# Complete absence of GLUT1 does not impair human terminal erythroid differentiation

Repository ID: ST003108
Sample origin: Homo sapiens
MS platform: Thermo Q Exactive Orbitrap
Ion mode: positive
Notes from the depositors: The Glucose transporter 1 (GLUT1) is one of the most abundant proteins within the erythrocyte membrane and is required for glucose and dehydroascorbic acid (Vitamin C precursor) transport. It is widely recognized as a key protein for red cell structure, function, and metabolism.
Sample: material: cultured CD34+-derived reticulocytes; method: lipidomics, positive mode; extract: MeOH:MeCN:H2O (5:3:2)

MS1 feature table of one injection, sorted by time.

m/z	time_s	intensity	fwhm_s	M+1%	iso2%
199.018	197	2.0e4	8	-	-
445.233	197	2.0e4	18	-	-
176.983	198	5.3e4	49	-	-
1118.242	198	2.7e4	18	-	-
173.129	198	2.0e4	7	-	-
526.203	199	2.7e4	20	-	-
216.981	201	4.6e4	42	-	-
204.995	201	3.2e4	41	-	-
159.042	201	2.1e4	12	-	-
986.234	201	2.1e4	10	-	-
236.012	202	3.1e4	34	-	-
502.374	202	1.9e4	9	-	-
601.487	203	6.5e4	38	50	-
906.259	203	4.8e4	10	-	-
160.007	203	2.3e4	21	-	-
215.983	203	2.3e4	12	-	-
267.232	203	2.0e4	13	-	-
372.101	205	2.4e4	16	-	-
980.278	206	4.0e4	25	-	-
982.278	206	3.5e4	17	-	-
216.028	206	3.1e4	29	-	-
296.222	206	2.3e4	24	-	-
738.591	206	2.2e4	7	-	-
483.272	207	1.1e5	102	-	-
423.214	207	9.6e4	80	31	-
442.228	207	6.2e4	84	-	-
224.026	209	2.5e4	18	-	-
175.955	210	2.8e4	31	-	-
660.614	211	7.7e4	18	53	-
453.225	211	3.5e4	41	-	-
236.073	211	3.3e4	30	-	-
158.118	211	2.5e4	34	-	-
173.129	211	1.9e4	9	-	-
400.181	213	1.3e5	51	-	-
363.157	213	4.8e4	74	-	-
423.178	213	2.3e4	26	-	-
252.131	213	2.0e4	9	-	-
489.225	214	1.4e5	94	34	-
728.684	214	4.0e4	20	-	-
441.189	214	3.6e4	52	-	-
457.137	214	3.3e4	26	-	-
327.272	214	2.4e4	16	-	-
502.235	214	2.0e4	10	-	-
452.395	214	2.0e4	21	-	-
415.152	215	1.2e5	102	28	-
397.141	215	8.9e4	100	30	-
531.272	215	3.4e4	50	-	-
128.107	215	2.1e4	5	-	-
355.285	215	2.0e4	13	-	-
674.629	216	5.8e4	17	47	-
699.649	216	2.5e4	5	-	-
727.681	218	6.4e4	21	-	-
314.147	219	2.6e4	20	-	-
559.493	220	5.2e4	67	-	-
499.246	220	3.1e4	27	-	-
224.128	220	2.1e4	9	-	-
769.673	222	7.6e4	14	59	-
551.503	222	3.4e4	5	-	-
267.123	222	2.2e4	8	-	-
225.185	222	2.2e4	10	-	-
313.143	223	1.2e5	106	-	-
493.408	223	3.5e4	55	-	-
309.206	223	3.4e4	81	-	-
353.341	223	2.7e4	43	-	-
177.127	224	4.4e4	94	-	-
471.214	224	4.2e4	87	-	-
505.198	224	3.8e4	98	-	-
795.609	224	3.0e4	5	-	-
239.201	224	2.9e4	33	-	-
439.188	224	2.9e4	94	-	-
811.604	224	2.6e4	8	-	-
159.042	224	2.3e4	10	-	-
283.175	224	2.1e4	12	-	-
300.946	227	6.4e4	48	-	-
366.976	227	3.9e4	33	-	-
546.955	227	3.8e4	26	-	-
530.982	227	3.7e4	94	-	-
218.943	227	3.4e4	37	-	-
257.211	227	2.7e4	83	-	-
492.405	228	1.1e5	76	-	-
448.978	228	5.9e4	77	-	-
202.969	228	5.2e4	69	-	-
139.112	228	4.8e4	85	-	-
136.940	228	4.6e4	66	-	-
464.952	228	3.9e4	54	-	-
433.005	228	3.3e4	47	-	-
237.041	228	3.3e4	93	-	-
499.246	228	2.4e4	16	-	-
178.123	228	2.3e4	24	-	-
157.086	230	3.8e4	89	-	-
212.128	230	3.2e4	94	-	-
309.227	230	2.7e4	35	-	-
265.143	231	7.9e4	99	-	-
198.149	231	5.9e4	91	-	-
197.117	231	5.6e4	94	-	-
156.138	231	4.6e4	99	-	-
420.264	231	4.2e4	82	-	-
399.249	231	2.9e4	57	-	-
173.117	231	2.8e4	55	-	-
270.170	231	2.5e4	18	-	-
151.097	231	2.4e4	16	-	-
211.133	232	7.1e4	98	-	-
141.091	232	5.8e4	91	-	-
195.102	232	4.7e4	89	-	-
198.185	232	4.6e4	95	-	-
149.060	232	4.6e4	103	-	-
199.169	232	4.5e4	104	-	-
401.232	232	3.8e4	86	-	-
185.081	232	3.4e4	81	-	-
372.320	232	3.3e4	99	-	-
263.164	232	3.3e4	22	-	-
215.164	232	3.1e4	94	-	-
155.070	232	2.9e4	76	-	-
339.180	232	2.8e4	70	-	-
316.212	232	2.6e4	39	-	-
327.008	232	2.5e4	16	-	-
642.342	233	9.3e4	81	-	-
181.122	233	6.8e4	95	-	-
538.317	233	4.8e4	72	-	-
392.228	233	4.0e4	77	-	-
418.246	233	3.5e4	72	-	-
288.253	233	3.4e4	90	-	-
221.154	233	3.4e4	76	-	-
332.207	233	3.1e4	31	-	-
358.220	233	2.6e4	31	-	-
321.206	233	2.6e4	21	-	-
433.331	235	4.7e4	102	-	-
295.154	235	3.3e4	70	-	-
315.180	235	3.1e4	90	-	-
153.055	235	2.4e4	31	-	-
259.190	235	2.4e4	18	-	-
660.353	236	1.0e5	70	-	-
299.164	236	9.9e4	77	-	-
274.274	236	6.0e4	82	-	-
720.410	236	5.4e4	77	-	-
205.004	236	5.0e4	74	-	-
158.154	236	4.4e4	104	-	-
290.269	236	3.4e4	108	-	-
313.164	236	3.3e4	70	-	-
267.195	236	3.3e4	81	-	-
309.170	236	2.9e4	64	-	-
440.359	236	2.9e4	35	-	-
193.086	236	2.8e4	61	-	-
237.221	236	2.6e4	35	-	-
325.164	236	2.4e4	9	-	-
149.132	236	2.4e4	18	-	-
173.096	237	8.9e4	81	-	-
334.186	237	8.3e4	81	-	-
357.279	237	7.1e4	80	-	-
179.107	237	7.1e4	95	-	-
229.143	237	6.8e4	91	-	-
462.293	237	4.6e4	76	-	-
432.246	237	4.2e4	77	-	-
413.232	237	4.2e4	90	-	-
276.144	237	3.9e4	78	-	-
281.247	237	3.5e4	97	-	-
179.143	237	3.4e4	83	-	-
260.148	237	3.2e4	38	-	-
346.186	237	3.0e4	26	-	-
163.148	237	2.9e4	85	-	-
342.178	237	2.7e4	12	-	-
213.160	237	2.7e4	64	-	-
394.195	237	2.6e4	21	-	-
396.175	237	2.4e4	16	-	-
236.164	237	2.4e4	26	-	-
367.211	237	2.3e4	13	-	-
285.206	237	2.2e4	18	-	-
168.037	237	2.1e4	22	-	-
210.112	237	2.1e4	14	-	-
169.086	239	1.4e5	89	-	-
290.160	239	1.0e5	77	-	-
339.345	239	9.4e4	85	-	-
184.170	239	9.3e4	99	-	-
171.102	239	7.4e4	98	-	-
526.281	239	5.0e4	72	-	-
341.196	239	4.4e4	86	-	-
225.112	239	4.3e4	69	-	-
643.346	239	4.1e4	81	-	-
285.170	239	4.0e4	89	-	-
304.175	239	3.9e4	91	-	-
493.258	239	3.8e4	76	-	-
323.185	239	3.6e4	82	-	-
226.180	239	3.3e4	91	-	-
211.096	239	3.1e4	73	-	-
205.122	239	3.0e4	70	-	-
254.175	239	3.0e4	74	-	-
161.132	239	2.9e4	48	-	-
250.144	239	2.8e4	76	-	-
327.180	239	2.6e4	70	-	-
404.228	239	2.6e4	27	-	-
263.237	239	2.4e4	64	-	-
140.107	239	2.3e4	14	-	-
355.212	239	2.2e4	13	-	-
412.188	240	8.8e4	66	-	-
574.316	240	8.8e4	77	45	-
227.128	240	7.5e4	104	-	-
193.122	240	6.1e4	86	-	-
241.143	240	4.6e4	93	-	-
257.139	240	3.8e4	85	-	-
227.083	240	3.7e4	76	-	-
